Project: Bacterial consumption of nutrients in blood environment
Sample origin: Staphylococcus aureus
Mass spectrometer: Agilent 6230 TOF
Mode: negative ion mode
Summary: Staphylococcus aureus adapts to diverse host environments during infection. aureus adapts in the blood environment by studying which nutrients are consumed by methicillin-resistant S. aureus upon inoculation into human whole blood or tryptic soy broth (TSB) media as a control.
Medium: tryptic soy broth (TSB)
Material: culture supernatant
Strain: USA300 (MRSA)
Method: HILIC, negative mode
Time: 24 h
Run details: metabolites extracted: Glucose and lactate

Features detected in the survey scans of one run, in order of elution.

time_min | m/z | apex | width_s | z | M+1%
3.79 | 723.366 | 1.9e4 | 24 | - | -
3.79 | 273.133 | 1.4e4 | 9 | - | -
3.79 | 591.240 | 1.3e4 | 23 | - | -
3.79 | 315.146 | 1.3e4 | 8 | - | -
3.79 | 535.220 | 9.6e3 | 27 | - | -
3.79 | 235.041 | 9.3e3 | 57 | - | -
3.79 | 391.208 | 8.6e3 | 11 | - | -
3.79 | 439.094 | 8.4e3 | 18 | - | -
3.79 | 409.174 | 7.5e3 | 9 | - | -
3.79 | 733.389 | 5.6e3 | 19 | - | -
3.81 | 421.134 | 1.3e4 | 18 | - | -
3.81 | 406.194 | 1.1e4 | 52 | - | -
3.81 | 439.104 | 8.7e3 | 11 | - | -
3.81 | 225.011 | 8.1e3 | 14 | - | -
3.81 | 427.200 | 8.1e3 | 19 | - | -
3.81 | 390.147 | 7.7e3 | 5 | - | -
3.81 | 397.163 | 7.0e3 | 6 | - | -
3.81 | 418.163 | 6.9e3 | 13 | - | -
3.81 | 853.423 | 6.8e3 | 13 | - | -
3.81 | 534.297 | 6.3e3 | 7 | - | -
3.82 | 269.038 | 1.9e4 | 20 | - | -
3.82 | 583.211 | 1.7e4 | 27 | - | -
3.82 | 652.297 | 1.5e4 | 22 | 1 | 43
3.82 | 598.515 | 1.4e4 | 61 | - | -
3.82 | 451.215 | 1.3e4 | 9 | - | -
3.82 | 239.058 | 1.2e4 | 40 | - | -
3.82 | 701.168 | 1.2e4 | 23 | - | -
3.82 | 582.219 | 1.1e4 | 20 | - | -
3.82 | 432.177 | 1.1e4 | 27 | - | -
3.82 | 423.173 | 8.3e3 | 17 | - | -
3.82 | 323.107 | 8.2e3 | 15 | - | -
3.82 | 543.232 | 5.8e3 | 11 | - | -
3.82 | 627.556 | 5.8e3 | 46 | - | -
3.82 | 622.313 | 5.4e3 | 28 | - | -
3.82 | 211.028 | 5.2e3 | 7 | - | -
3.84 | 599.526 | 2.1e4 | 64 | - | -
3.84 | 298.070 | 1.4e4 | 12 | - | -
3.84 | 496.304 | 1.0e4 | 24 | - | -
3.84 | 266.117 | 9.0e3 | 8 | - | -
3.84 | 271.047 | 7.5e3 | 9 | - | -
